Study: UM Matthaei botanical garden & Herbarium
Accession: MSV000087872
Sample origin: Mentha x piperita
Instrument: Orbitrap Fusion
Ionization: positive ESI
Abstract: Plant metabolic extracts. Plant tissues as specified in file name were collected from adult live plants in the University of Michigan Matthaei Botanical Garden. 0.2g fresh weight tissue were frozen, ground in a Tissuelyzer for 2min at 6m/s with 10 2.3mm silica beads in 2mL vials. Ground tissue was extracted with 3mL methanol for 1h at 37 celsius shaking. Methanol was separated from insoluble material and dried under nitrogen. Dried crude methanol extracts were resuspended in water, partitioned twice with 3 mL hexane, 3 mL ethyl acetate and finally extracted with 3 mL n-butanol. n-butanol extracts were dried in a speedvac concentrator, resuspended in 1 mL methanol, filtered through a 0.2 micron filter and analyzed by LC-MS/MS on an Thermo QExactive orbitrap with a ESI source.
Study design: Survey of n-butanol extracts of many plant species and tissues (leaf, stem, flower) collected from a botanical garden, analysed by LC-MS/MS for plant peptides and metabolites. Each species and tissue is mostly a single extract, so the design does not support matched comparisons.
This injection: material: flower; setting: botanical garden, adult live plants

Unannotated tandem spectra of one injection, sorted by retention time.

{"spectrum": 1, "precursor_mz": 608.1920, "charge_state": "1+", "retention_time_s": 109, "mz_values": [104.0712, 134.0327, 266.0750, 365.1060], "intensity_values": [3, 23, 100, 74]}

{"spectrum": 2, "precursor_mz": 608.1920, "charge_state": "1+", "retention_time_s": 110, "mz_values": [134.0329, 152.0569, 209.1353, 266.0750, 365.1058, 473.4162, 474.0324], "intensity_values": [14, 5, 4, 84, 100, 5, 5]}

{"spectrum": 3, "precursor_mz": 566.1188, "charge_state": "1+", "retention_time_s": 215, "mz_values": [82.9083, 219.0176, 234.9909, 249.0279, 253.0020, 333.9324, 333.9692, 379.0345, 388.4658, 525.0938, 543.1023], "intensity_values": [4, 6, 10, 4, 22, 9, 9, 12, 5, 26, 100]}

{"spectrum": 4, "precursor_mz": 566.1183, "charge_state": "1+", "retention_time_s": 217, "mz_values": [185.0127, 219.0170, 234.9917, 253.0027, 277.0016, 361.0247, 379.0347, 415.0542, 525.0941, 543.1030, 566.1133], "intensity_values": [4, 5, 7, 19, 4, 3, 7, 3, 30, 100, 4]}

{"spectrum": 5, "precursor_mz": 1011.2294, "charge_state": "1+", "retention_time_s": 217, "mz_values": [234.9923, 253.0017, 379.0318, 525.0938, 543.1028, 1011.2317], "intensity_values": [3, 5, 3, 34, 100, 13]}

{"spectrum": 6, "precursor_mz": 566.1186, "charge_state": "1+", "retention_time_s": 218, "mz_values": [234.9916, 253.0029, 264.2115, 333.9323, 333.9666, 379.0352, 421.4595, 525.0922, 543.1024, 550.4990], "intensity_values": [10, 19, 6, 12, 12, 10, 8, 46, 100, 7]}

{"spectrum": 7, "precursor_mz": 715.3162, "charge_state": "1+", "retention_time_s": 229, "mz_values": [81.0797, 89.9881, 122.0723, 140.9167, 259.0795, 271.0433, 333.3626, 333.8861, 333.9240, 333.9836, 369.1524, 558.3962, 650.6956], "intensity_values": [3, 4, 3, 3, 23, 6, 4, 7, 12, 5, 100, 3, 4]}

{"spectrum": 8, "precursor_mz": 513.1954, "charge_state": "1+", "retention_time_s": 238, "mz_values": [101.9443, 158.1513, 167.0710, 196.1262, 198.9489, 209.0809, 333.8338, 333.8702, 333.9209, 513.1964], "intensity_values": [2, 2, 7, 3, 2, 10, 5, 4, 3, 100]}

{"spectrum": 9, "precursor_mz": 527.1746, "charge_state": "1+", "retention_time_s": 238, "mz_values": [60.9505, 85.0291, 146.9472, 149.0953, 318.1451, 349.6898, 354.1399, 364.1281, 373.1328, 459.3426, 527.1726], "intensity_values": [6, 14, 7, 7, 9, 8, 8, 12, 12, 6, 100]}

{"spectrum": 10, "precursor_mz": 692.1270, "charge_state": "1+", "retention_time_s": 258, "mz_values": [234.9892, 361.0009, 379.0116, 403.0101, 415.0108, 417.0286, 427.0120, 429.0267, 439.0113, 445.0210, 487.0296, 489.0484, 505.0429, 669.1129], "intensity_values": [6, 16, 14, 25, 18, 16, 12, 21, 6, 17, 6, 9, 100, 6]}

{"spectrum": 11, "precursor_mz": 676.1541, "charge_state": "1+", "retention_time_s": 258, "mz_values": [201.0081, 219.0184, 245.0352, 345.0282, 363.0379, 381.0504, 387.0392, 405.0504, 489.0703, 507.0870, 550.5182, 617.1224, 635.1292, 653.1409], "intensity_values": [8, 21, 7, 9, 35, 7, 7, 8, 31, 7, 7, 7, 41, 100]}

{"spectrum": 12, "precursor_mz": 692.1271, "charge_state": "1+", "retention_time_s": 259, "mz_values": [361.0005, 379.0101, 403.0110, 415.0096, 417.0263, 427.0120, 429.0284, 439.0103, 445.0224, 489.0500, 504.0357, 505.0425, 651.1017, 669.1112], "intensity_values": [14, 11, 22, 12, 14, 9, 30, 13, 14, 13, 7, 100, 10, 7]}

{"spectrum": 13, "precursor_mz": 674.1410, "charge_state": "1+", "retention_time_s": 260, "mz_values": [271.0446, 325.0016, 327.6558, 343.0149, 361.0225, 379.0325, 402.6630, 403.0340, 487.0561, 523.0782, 633.1130, 651.1242], "intensity_values": [5, 4, 4, 9, 50, 13, 4, 7, 17, 6, 38, 100]}

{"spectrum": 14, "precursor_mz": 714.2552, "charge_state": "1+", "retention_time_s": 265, "mz_values": [151.1120, 215.9718, 233.9825, 239.0378, 240.0452, 258.0553, 282.0553, 318.0551, 336.0651, 366.0767, 384.0872, 402.0971, 420.1082, 444.1078], "intensity_values": [100, 17, 19, 14, 11, 40, 45, 49, 9, 31, 71, 9, 12, 33]}

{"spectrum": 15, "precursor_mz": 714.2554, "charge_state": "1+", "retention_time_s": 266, "mz_values": [151.1120, 215.9721, 233.9829, 239.0375, 240.0445, 258.0550, 264.0448, 282.0555, 318.0549, 336.0658, 366.0751, 384.0868, 402.0972, 444.1077], "intensity_values": [100, 13, 17, 11, 13, 47, 13, 78, 55, 14, 40, 68, 14, 28]}

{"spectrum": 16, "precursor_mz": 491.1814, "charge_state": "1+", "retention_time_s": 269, "mz_values": [85.0292, 111.1338, 129.0844, 157.1288, 210.2012, 333.8675, 333.9056, 333.9424, 347.1381, 365.1489, 389.1483, 399.4677, 413.9291, 431.1587], "intensity_values": [4, 4, 4, 4, 4, 5, 12, 7, 100, 9, 28, 4, 4, 35]}

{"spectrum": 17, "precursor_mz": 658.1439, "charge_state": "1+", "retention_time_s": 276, "mz_values": [219.0183, 327.0186, 345.0286, 363.0384, 369.0249, 442.8558, 471.0598, 507.0818, 617.1180, 635.1290, 658.1415], "intensity_values": [4, 10, 50, 8, 3, 3, 16, 3, 49, 100, 6]}

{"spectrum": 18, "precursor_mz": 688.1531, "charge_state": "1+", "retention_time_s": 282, "mz_values": [201.1926, 219.0180, 336.0287, 356.1768, 357.0286, 375.0392, 393.0497, 399.0380, 421.0842, 501.0710, 609.1768, 642.0230, 647.1299, 665.1389], "intensity_values": [5, 5, 7, 8, 19, 73, 17, 7, 5, 16, 6, 7, 52, 100]}

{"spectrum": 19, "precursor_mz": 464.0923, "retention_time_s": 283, "mz_values": [287.0551, 288.0585, 301.0709, 302.0742, 464.0870], "intensity_values": [42, 100, 28, 67, 12]}

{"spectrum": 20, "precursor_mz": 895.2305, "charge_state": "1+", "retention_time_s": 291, "mz_values": [71.0499, 85.0291, 177.0549, 437.0506, 587.1190], "intensity_values": [3, 4, 12, 30, 100]}

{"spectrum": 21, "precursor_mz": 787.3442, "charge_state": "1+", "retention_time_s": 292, "mz_values": [251.0957, 293.1063, 311.1169, 413.1487, 431.1594], "intensity_values": [4, 35, 11, 100, 19]}

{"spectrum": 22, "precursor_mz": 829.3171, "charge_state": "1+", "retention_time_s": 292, "mz_values": [251.0952, 269.1061, 293.1062, 311.1167, 369.1222, 387.1330, 411.1327, 413.1486, 429.1440, 431.1600, 455.1224], "intensity_values": [4, 3, 42, 12, 36, 24, 28, 100, 6, 19, 7]}

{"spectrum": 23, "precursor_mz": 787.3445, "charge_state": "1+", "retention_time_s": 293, "mz_values": [251.0960, 293.1063, 311.1166, 369.1221, 387.1332, 389.1490, 411.1334, 413.1486, 429.1432, 431.1591], "intensity_values": [3, 30, 11, 17, 11, 4, 17, 100, 6, 21]}

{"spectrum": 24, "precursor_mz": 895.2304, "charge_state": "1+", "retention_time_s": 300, "mz_values": [177.0549, 437.0508, 587.1188, 749.1717], "intensity_values": [10, 33, 100, 5]}

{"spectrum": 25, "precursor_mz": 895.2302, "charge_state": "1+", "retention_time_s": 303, "mz_values": [85.0290, 177.0550, 437.0513, 587.1191, 749.1773], "intensity_values": [4, 10, 26, 100, 5]}

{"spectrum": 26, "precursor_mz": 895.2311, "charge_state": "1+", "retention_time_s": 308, "mz_values": [94.8633, 177.0556, 333.8729, 333.9053, 361.7791, 435.1071, 437.0515, 461.0865, 472.2505, 522.9443, 543.7847, 587.1188, 746.4380, 807.6285], "intensity_values": [4, 7, 5, 6, 4, 14, 33, 6, 4, 4, 4, 100, 6, 4]}

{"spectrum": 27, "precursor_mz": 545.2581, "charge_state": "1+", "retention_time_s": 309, "mz_values": [76.0456, 90.9551, 246.8002, 297.1862, 332.2242, 333.9124, 333.9455, 386.3289, 399.1993, 522.0353, 545.2568], "intensity_values": [1, 1, 1, 2, 1, 1, 1, 1, 18, 1, 100]}

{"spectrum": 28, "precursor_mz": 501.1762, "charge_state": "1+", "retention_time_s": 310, "mz_values": [177.0548, 261.0914, 281.1187, 289.0860, 307.0953, 309.1142, 321.1125, 323.1282, 386.1582, 449.2913, 469.1496, 501.1700], "intensity_values": [7, 74, 7, 95, 6, 13, 43, 7, 6, 7, 90, 100]}

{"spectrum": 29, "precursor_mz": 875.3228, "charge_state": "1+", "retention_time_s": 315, "mz_values": [371.1380, 389.1487, 412.1635, 413.1487, 431.1595, 454.1757, 455.1589, 457.1385, 473.1708], "intensity_values": [38, 100, 4, 38, 70, 3, 6, 22, 7]}

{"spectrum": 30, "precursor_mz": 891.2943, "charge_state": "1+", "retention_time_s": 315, "mz_values": [216.9794, 285.0783, 369.0998, 386.1050, 387.1102, 428.1357, 429.1220, 473.1090], "intensity_values": [3, 3, 17, 4, 100, 3, 26, 10]}

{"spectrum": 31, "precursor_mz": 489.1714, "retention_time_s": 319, "mz_values": [233.0532, 267.0406, 285.0771, 286.0803, 327.2554, 351.1422, 369.1515, 471.1567, 489.1688], "intensity_values": [3, 4, 16, 4, 3, 13, 9, 92, 100]}

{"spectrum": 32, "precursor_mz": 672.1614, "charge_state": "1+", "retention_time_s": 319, "mz_values": [219.0165, 323.0259, 341.0338, 359.0440, 359.0884, 377.0547, 383.0431, 401.0548, 485.0757, 503.0886, 521.0981, 631.1332, 649.1445, 672.1602], "intensity_values": [4, 5, 13, 60, 3, 12, 5, 8, 18, 4, 7, 40, 100, 6]}

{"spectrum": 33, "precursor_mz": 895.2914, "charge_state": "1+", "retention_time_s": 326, "mz_values": [261.0800, 275.0959, 279.0908, 303.0908, 321.1010, 333.1010, 335.1170, 381.1223, 399.1330, 423.1330, 441.1436, 455.1581, 467.1248, 483.1542], "intensity_values": [22, 5, 12, 14, 11, 3, 3, 79, 17, 100, 32, 4, 3, 38]}

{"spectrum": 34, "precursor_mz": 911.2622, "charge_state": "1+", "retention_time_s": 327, "mz_values": [277.0525, 278.0587, 279.0672, 289.0512, 295.0630, 307.0626, 337.0732, 349.0740, 379.0841, 393.0613, 397.0952, 398.0995, 483.0948, 484.0989], "intensity_values": [100, 8, 15, 13, 10, 25, 40, 23, 7, 6, 55, 6, 60, 8]}

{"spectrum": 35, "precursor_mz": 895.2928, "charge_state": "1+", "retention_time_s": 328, "mz_values": [72.9641, 80.0430, 147.8518, 179.0340, 341.0874, 381.0637, 412.9024, 423.1311, 860.5236], "intensity_values": [6, 5, 6, 100, 17, 11, 7, 8, 7]}

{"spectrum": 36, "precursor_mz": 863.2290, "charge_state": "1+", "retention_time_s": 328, "mz_values": [185.0123, 203.0234, 219.0182, 237.0278, 243.0179, 261.0282, 281.0696, 347.0806, 365.0910, 383.1020, 407.1023, 425.1123, 435.1247, 451.0917], "intensity_values": [8, 9, 15, 18, 8, 18, 16, 16, 54, 100, 38, 76, 8, 26]}

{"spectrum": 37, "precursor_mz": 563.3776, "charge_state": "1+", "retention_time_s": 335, "mz_values": [82.9259, 131.1069, 177.0885, 193.1206, 207.0991, 223.1306, 253.1410, 283.1525, 299.1844, 315.1945, 329.1934, 333.9953, 334.0295, 369.2255], "intensity_values": [4, 5, 100, 9, 100, 49, 65, 24, 6, 8, 15, 8, 7, 7]}

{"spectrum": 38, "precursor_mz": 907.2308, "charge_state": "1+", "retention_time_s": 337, "mz_values": [85.0290, 163.0394, 286.0472, 287.0560, 333.9948, 437.0881, 599.1191, 761.1777], "intensity_values": [4, 4, 7, 9, 3, 22, 100, 10]}

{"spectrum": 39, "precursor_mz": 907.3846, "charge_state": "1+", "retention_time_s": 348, "mz_values": [329.1271, 347.1380, 371.1380, 389.1485, 412.1645, 413.1486, 431.1588, 473.1698], "intensity_values": [16, 58, 39, 100, 5, 50, 18, 28]}

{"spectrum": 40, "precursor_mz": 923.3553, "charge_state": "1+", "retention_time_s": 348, "mz_values": [174.9691, 216.9797, 234.9902, 258.9901, 277.0006, 285.0787, 295.0115, 318.0034, 319.0102, 327.0889, 345.0997, 387.1105, 429.1212, 489.1415], "intensity_values": [41, 70, 25, 33, 43, 70, 18, 23, 28, 18, 68, 100, 62, 25]}

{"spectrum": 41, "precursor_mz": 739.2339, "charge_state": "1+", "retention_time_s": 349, "mz_values": [217.0388, 219.0172, 243.0180, 259.0500, 261.0281, 303.0398, 329.1272, 347.1382, 371.1378, 389.1490, 413.1488, 415.1285, 431.1586, 473.1693], "intensity_values": [9, 10, 11, 7, 15, 18, 9, 53, 40, 100, 37, 8, 25, 17]}

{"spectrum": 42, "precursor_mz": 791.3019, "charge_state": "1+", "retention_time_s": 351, "mz_values": [69.0707, 219.0170, 329.1274, 347.1381, 370.1535, 371.1381, 389.1485, 399.1630, 412.1647, 413.1490, 415.1286, 431.1595, 433.1372], "intensity_values": [5, 5, 27, 100, 6, 32, 60, 4, 4, 4, 18, 13, 6]}

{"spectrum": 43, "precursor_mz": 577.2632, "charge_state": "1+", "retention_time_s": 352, "mz_values": [83.0305, 275.1970, 389.9700, 401.3139, 411.1623, 411.2101, 441.0852, 559.2567, 577.2614], "intensity_values": [5, 5, 5, 5, 100, 8, 5, 16, 46]}

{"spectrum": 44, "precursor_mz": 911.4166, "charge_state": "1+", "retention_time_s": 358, "mz_values": [331.1425, 349.1536, 359.1001, 367.1637, 373.1536, 391.1641, 414.1792, 415.1643, 424.1698, 433.1748, 475.1857, 493.1960], "intensity_values": [24, 57, 4, 5, 47, 100, 5, 46, 4, 31, 32, 5]}

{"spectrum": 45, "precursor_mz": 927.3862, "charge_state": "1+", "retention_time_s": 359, "mz_values": [174.9691, 216.9793, 234.9899, 258.9899, 277.0003, 282.9902, 301.0005, 318.0037, 319.0093, 347.1151, 389.1260, 407.1365, 431.1364, 491.1560], "intensity_values": [16, 17, 16, 25, 32, 27, 25, 32, 28, 18, 85, 57, 100, 25]}

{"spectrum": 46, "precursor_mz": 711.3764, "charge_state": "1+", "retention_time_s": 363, "mz_values": [82.9153, 267.0681, 268.0704, 285.0791, 308.0956, 334.0331, 334.0661, 347.1307, 348.1340, 365.1409, 366.1438, 383.1522, 384.1557, 529.1252], "intensity_values": [4, 100, 4, 31, 7, 7, 4, 26, 6, 25, 4, 83, 12, 4]}

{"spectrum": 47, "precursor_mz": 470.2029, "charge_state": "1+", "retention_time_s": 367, "mz_values": [137.0600, 151.0754, 161.0599, 185.0451, 193.0861, 207.1018, 211.0605, 215.0552, 257.0658, 271.0814, 294.9769, 312.9867, 330.9982, 343.0817], "intensity_values": [34, 12, 41, 3, 10, 10, 7, 23, 6, 100, 20, 41, 7, 6]}

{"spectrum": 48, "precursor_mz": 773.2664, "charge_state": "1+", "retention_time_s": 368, "mz_values": [85.0290, 367.0789, 399.1072, 433.1285, 465.1549, 627.2084], "intensity_values": [4, 7, 4, 40, 100, 24]}

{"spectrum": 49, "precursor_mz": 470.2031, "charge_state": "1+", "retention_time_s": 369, "mz_values": [81.0706, 137.0600, 151.0753, 161.0598, 161.8848, 193.0869, 207.1015, 215.0554, 259.1226, 271.0813, 291.0837, 294.9764, 312.9868, 416.2171], "intensity_values": [6, 36, 21, 46, 7, 7, 20, 16, 8, 100, 7, 24, 56, 7]}

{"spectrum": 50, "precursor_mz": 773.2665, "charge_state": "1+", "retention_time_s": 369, "mz_values": [70.0971, 71.0498, 85.0293, 222.9878, 233.0063, 367.0801, 387.4759, 433.1285, 465.1553, 627.2084, 685.6982, 747.6853], "intensity_values": [4, 4, 4, 4, 4, 9, 4, 35, 100, 25, 5, 5]}

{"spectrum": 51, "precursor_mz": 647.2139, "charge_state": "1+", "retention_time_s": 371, "mz_values": [149.0963, 151.1117, 177.0547, 347.0402, 349.0566, 433.1325, 451.1419, 497.1456, 647.2094], "intensity_values": [35, 11, 15, 9, 10, 9, 15, 100, 4]}

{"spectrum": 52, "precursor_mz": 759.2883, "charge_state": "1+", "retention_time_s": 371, "mz_values": [149.0964, 167.1067, 245.2506, 280.9330, 303.0868, 334.0219, 334.0572, 334.1158, 346.1006, 455.1073, 464.2947, 485.7042, 651.4507, 670.3345], "intensity_values": [100, 12, 5, 5, 58, 12, 10, 7, 6, 6, 6, 6, 5, 6]}

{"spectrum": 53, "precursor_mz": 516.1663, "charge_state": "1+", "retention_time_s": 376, "mz_values": [173.9613, 199.9775, 215.0003, 215.9719, 216.9796, 233.9820, 257.9816, 258.9905, 275.9927, 277.0012, 318.0037, 319.0114, 349.9941, 378.0254], "intensity_values": [44, 23, 24, 93, 41, 60, 30, 44, 29, 47, 100, 19, 30, 32]}

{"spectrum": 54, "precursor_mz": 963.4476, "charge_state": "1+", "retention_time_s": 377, "mz_values": [303.0438, 357.1583, 375.1690, 399.1682, 417.1794, 440.1949, 441.1805, 459.1906, 501.2013, 519.2141, 675.4756, 747.4858], "intensity_values": [3, 10, 52, 20, 100, 6, 47, 18, 42, 5, 3, 6]}

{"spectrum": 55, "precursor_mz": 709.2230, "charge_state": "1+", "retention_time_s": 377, "mz_values": [173.0121, 201.0075, 244.9967, 357.1586, 375.1694, 393.1790, 399.1693, 417.1799, 431.1951, 440.1952, 443.1593, 459.1907, 461.1704, 473.2046], "intensity_values": [6, 4, 6, 17, 81, 5, 35, 100, 4, 6, 50, 24, 16, 6]}

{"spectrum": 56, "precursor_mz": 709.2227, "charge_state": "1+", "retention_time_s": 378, "mz_values": [173.0122, 219.0178, 244.9972, 357.1586, 375.1693, 393.1802, 399.1695, 417.1799, 440.1969, 443.1594, 459.1905, 461.1700, 473.2069, 484.1864], "intensity_values": [6, 5, 8, 15, 80, 5, 35, 100, 6, 51, 24, 17, 7, 4]}

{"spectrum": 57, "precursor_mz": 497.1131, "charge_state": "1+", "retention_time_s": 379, "mz_values": [85.0291, 97.0291, 105.0187, 109.0288, 127.0393, 145.0499, 169.0499, 187.0603, 189.0395, 231.0501, 273.0608, 347.0401, 365.0514, 497.1084], "intensity_values": [29, 9, 19, 26, 52, 8, 10, 9, 16, 12, 28, 100, 9, 67]}

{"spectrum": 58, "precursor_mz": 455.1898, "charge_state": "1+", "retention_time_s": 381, "mz_values": [84.9084, 127.0561, 271.1911, 281.0629, 304.2888, 334.0388, 334.0988, 343.0638, 345.0804, 377.3041, 393.1856, 414.2149, 455.1892], "intensity_values": [1, 1, 1, 3, 1, 4, 2, 24, 7, 2, 7, 14, 100]}

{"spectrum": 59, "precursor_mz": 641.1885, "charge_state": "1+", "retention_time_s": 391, "mz_values": [153.0188, 325.0710, 334.0274, 334.0660, 415.1194, 433.1287, 433.1884, 465.1550, 641.1891], "intensity_values": [3, 6, 4, 3, 7, 89, 4, 100, 17]}

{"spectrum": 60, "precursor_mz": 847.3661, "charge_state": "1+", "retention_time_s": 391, "mz_values": [83.0864, 357.1589, 375.1692, 393.1801, 398.1860, 399.1691, 417.1800, 440.1969, 443.1594, 459.1885, 461.1712], "intensity_values": [8, 19, 100, 5, 6, 29, 71, 4, 48, 5, 5]}

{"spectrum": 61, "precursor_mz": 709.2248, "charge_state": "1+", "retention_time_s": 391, "mz_values": [173.0120, 201.0079, 219.0178, 244.9975, 357.1584, 375.1693, 393.1810, 399.1691, 417.1799, 440.1981, 443.1593, 459.1898, 461.1703, 527.1796], "intensity_values": [8, 5, 4, 10, 25, 100, 6, 46, 94, 7, 78, 12, 16, 4]}

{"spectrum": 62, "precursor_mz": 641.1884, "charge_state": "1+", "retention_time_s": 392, "mz_values": [325.0719, 415.1159, 433.1285, 465.1549, 641.1880], "intensity_values": [3, 9, 94, 100, 23]}

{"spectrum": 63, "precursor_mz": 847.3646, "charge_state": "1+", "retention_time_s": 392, "mz_values": [83.0862, 357.1588, 375.1697, 399.1696, 417.1803, 443.1599, 459.1923, 461.1676, 569.4937, 597.7485, 721.9516], "intensity_values": [10, 42, 100, 47, 93, 56, 7, 9, 7, 6, 5]}

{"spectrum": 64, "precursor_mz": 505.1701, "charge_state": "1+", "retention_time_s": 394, "mz_values": [183.0292, 205.0110, 279.0838, 295.0793, 334.1085, 339.1054, 487.1577, 505.1693], "intensity_values": [4, 100, 7, 3, 6, 78, 13, 28]}

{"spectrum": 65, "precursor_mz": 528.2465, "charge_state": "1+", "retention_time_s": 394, "mz_values": [176.0386, 176.0539, 191.0706, 313.0720, 329.1057, 331.0810, 334.0679, 334.1045, 345.0965, 373.0918, 419.1700, 421.7082, 464.0398, 465.1783], "intensity_values": [5, 4, 100, 8, 4, 8, 7, 6, 10, 57, 16, 5, 5, 4]}

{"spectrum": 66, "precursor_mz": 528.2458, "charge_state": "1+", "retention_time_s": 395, "mz_values": [191.0705, 260.0830, 313.0693, 329.1021, 331.0798, 345.0956, 373.0921, 401.1575, 419.1689, 456.2679], "intensity_values": [100, 3, 4, 4, 4, 7, 55, 6, 22, 3]}

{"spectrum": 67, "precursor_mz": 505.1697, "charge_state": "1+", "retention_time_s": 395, "mz_values": [183.0291, 205.0111, 279.0858, 281.0623, 295.0781, 334.0650, 334.1130, 339.1057, 487.1559, 505.1696], "intensity_values": [4, 100, 5, 3, 4, 5, 3, 80, 12, 26]}

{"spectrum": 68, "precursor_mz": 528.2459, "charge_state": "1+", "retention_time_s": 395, "mz_values": [191.0704, 313.0721, 345.0985, 373.0923, 419.1681, 430.3742], "intensity_values": [100, 6, 10, 62, 17, 5]}

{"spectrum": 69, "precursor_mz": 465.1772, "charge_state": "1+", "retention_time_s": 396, "mz_values": [57.0707, 83.0863, 176.0829, 191.0705, 288.0568, 289.0599, 313.0708, 331.0824, 345.0963, 373.0927, 417.1822, 459.1896], "intensity_values": [4, 25, 3, 100, 3, 3, 6, 3, 7, 18, 10, 4]}

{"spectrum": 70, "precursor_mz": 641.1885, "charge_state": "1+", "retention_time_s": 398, "mz_values": [323.0554, 325.0710, 415.1186, 433.1285, 465.1549, 609.1570, 641.1888], "intensity_values": [4, 4, 8, 94, 100, 5, 20]}

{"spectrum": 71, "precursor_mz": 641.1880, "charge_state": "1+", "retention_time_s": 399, "mz_values": [415.1190, 433.1291, 465.1552, 501.5440, 609.1581, 641.1846], "intensity_values": [5, 85, 100, 3, 4, 19]}

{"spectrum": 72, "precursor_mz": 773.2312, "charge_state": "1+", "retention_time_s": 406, "mz_values": [149.0960, 257.0442, 285.0395, 287.0547, 334.1272, 435.1441, 611.1775], "intensity_values": [11, 3, 7, 12, 5, 100, 5]}

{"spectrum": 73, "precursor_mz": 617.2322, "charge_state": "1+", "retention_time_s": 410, "mz_values": [89.0602, 133.0862, 182.9961, 246.9570, 264.9695, 282.9799, 300.9908, 317.1792, 334.0684, 334.1081, 335.1910, 390.7087, 391.2163, 617.2303], "intensity_values": [7, 5, 4, 4, 4, 11, 9, 12, 8, 9, 6, 3, 6, 100]}

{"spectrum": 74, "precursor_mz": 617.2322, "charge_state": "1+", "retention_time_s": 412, "mz_values": [64.0647, 89.0603, 92.8999, 133.0860, 178.8644, 264.9694, 282.9799, 300.9904, 317.1802, 334.0817, 334.1224, 335.1898, 391.2149, 617.2308], "intensity_values": [4, 8, 4, 9, 4, 6, 17, 7, 10, 9, 13, 8, 5, 100]}

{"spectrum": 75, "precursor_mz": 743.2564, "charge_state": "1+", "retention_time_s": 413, "mz_values": [129.0544, 149.0955, 257.0450, 285.0394, 287.0556, 435.1444, 521.3629, 597.2000], "intensity_values": [4, 5, 6, 19, 21, 100, 4, 27]}

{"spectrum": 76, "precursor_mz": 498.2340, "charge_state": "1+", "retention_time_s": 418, "mz_values": [161.0600, 273.0750, 283.0592, 299.0940, 301.0709, 315.0871, 343.0817, 389.1601], "intensity_values": [100, 6, 6, 4, 12, 13, 84, 35]}

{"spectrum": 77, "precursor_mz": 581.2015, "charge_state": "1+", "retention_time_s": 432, "mz_values": [218.9904, 234.0135, 235.0215, 250.0454, 334.0775, 383.0735, 398.0978, 416.1084], "intensity_values": [28, 38, 6, 14, 10, 27, 100, 45]}

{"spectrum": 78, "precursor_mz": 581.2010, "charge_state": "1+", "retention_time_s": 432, "mz_values": [218.9904, 234.0138, 235.0224, 250.0445, 383.0739, 398.0977, 416.1083], "intensity_values": [30, 44, 6, 16, 22, 100, 44]}

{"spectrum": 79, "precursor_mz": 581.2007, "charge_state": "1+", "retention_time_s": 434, "mz_values": [187.0727, 218.9903, 234.0137, 235.0211, 250.0453, 383.0741, 398.0977, 416.1076], "intensity_values": [3, 30, 43, 8, 15, 23, 100, 50]}

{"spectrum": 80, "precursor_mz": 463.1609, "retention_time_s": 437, "mz_values": [165.0547, 287.0552, 346.0682, 359.1136, 361.0899, 402.1308, 417.1548], "intensity_values": [3, 56, 3, 3, 4, 20, 100]}

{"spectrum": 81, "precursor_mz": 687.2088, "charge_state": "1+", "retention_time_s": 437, "mz_values": [149.0964, 150.1041, 151.1122, 163.0392, 241.0727, 251.0705, 271.2205, 279.0652, 283.1317, 295.0605, 297.0752, 334.0948, 334.1324, 341.0659], "intensity_values": [100, 9, 21, 6, 4, 4, 4, 5, 8, 12, 7, 7, 5, 9]}

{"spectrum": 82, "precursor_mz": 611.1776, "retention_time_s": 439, "mz_values": [149.0963, 257.0443, 285.0397, 287.0555, 334.1033, 334.1409, 347.1811, 433.2544, 435.1444, 461.0689, 465.2805, 493.2755, 579.3489, 611.1795], "intensity_values": [8, 18, 47, 33, 8, 6, 22, 23, 100, 7, 11, 61, 16, 56]}

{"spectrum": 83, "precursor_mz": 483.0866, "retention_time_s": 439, "mz_values": [161.0599, 335.1805, 373.0380, 389.0332, 399.9885, 401.0347, 415.0118, 419.0450, 433.0226, 442.0590, 460.0696, 483.0848], "intensity_values": [7, 7, 9, 3, 7, 20, 12, 6, 19, 100, 14, 11]}

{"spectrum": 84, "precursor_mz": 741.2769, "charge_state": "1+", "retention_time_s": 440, "mz_values": [142.0793, 149.0966, 174.2088, 233.0064, 235.9668, 285.0760, 334.0687, 334.1046, 334.1405, 353.1375, 429.1194, 433.1695], "intensity_values": [5, 32, 5, 10, 5, 100, 8, 11, 7, 5, 17, 7]}

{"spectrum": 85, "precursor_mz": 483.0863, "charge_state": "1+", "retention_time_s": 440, "mz_values": [161.0595, 335.1801, 373.0379, 399.9875, 401.0336, 415.0102, 417.9991, 419.0447, 421.2541, 433.0215, 442.0586, 442.1165, 460.0680, 483.0848], "intensity_values": [13, 7, 18, 10, 39, 19, 6, 8, 11, 28, 100, 5, 13, 37]}

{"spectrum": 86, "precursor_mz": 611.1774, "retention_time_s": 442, "mz_values": [149.0959, 151.1118, 257.0444, 285.0396, 287.0552, 347.1801, 433.2522, 435.1443, 461.0723, 463.0872, 493.2751, 611.1769], "intensity_values": [5, 3, 18, 63, 52, 5, 5, 100, 10, 8, 12, 51]}

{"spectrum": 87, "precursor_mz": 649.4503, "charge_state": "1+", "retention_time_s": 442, "mz_values": [59.0501, 131.1073, 177.0885, 193.1198, 207.0992, 223.1305, 253.1409, 269.1721, 283.1517, 299.1815, 334.1065, 334.1434, 369.2251], "intensity_values": [4, 5, 93, 38, 53, 100, 69, 9, 4, 13, 5, 3, 6]}

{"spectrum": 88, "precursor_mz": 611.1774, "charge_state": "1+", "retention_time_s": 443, "mz_values": [147.0439, 149.0963, 151.1128, 257.0443, 285.0397, 287.0552, 347.1808, 433.2536, 435.1442, 461.0717, 493.2732, 611.1758], "intensity_values": [3, 10, 3, 19, 70, 51, 5, 5, 100, 5, 9, 17]}

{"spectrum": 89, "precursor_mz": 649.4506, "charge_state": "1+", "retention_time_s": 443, "mz_values": [131.1066, 177.0885, 193.1200, 207.0992, 223.1304, 253.1410, 269.1727, 283.1517, 297.1686, 299.1819], "intensity_values": [5, 87, 36, 50, 100, 68, 10, 7, 3, 10]}

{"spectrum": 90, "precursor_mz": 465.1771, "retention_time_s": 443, "mz_values": [191.0705, 287.0544, 300.0445, 303.0863, 311.2594, 313.0714, 315.0504, 331.0823, 334.0946, 345.0953, 373.0916, 385.2935, 419.1687, 447.1671], "intensity_values": [100, 3, 4, 5, 5, 4, 8, 7, 4, 8, 23, 5, 9, 5]}

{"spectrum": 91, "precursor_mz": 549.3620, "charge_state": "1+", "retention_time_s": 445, "mz_values": [135.0807, 163.0729, 173.0961, 177.0886, 193.1203, 207.0991, 209.1155, 223.1308, 239.1257, 253.1409, 265.1799, 269.1357, 315.1776, 325.1796], "intensity_values": [100, 27, 13, 82, 10, 87, 11, 37, 15, 76, 20, 10, 14, 38]}
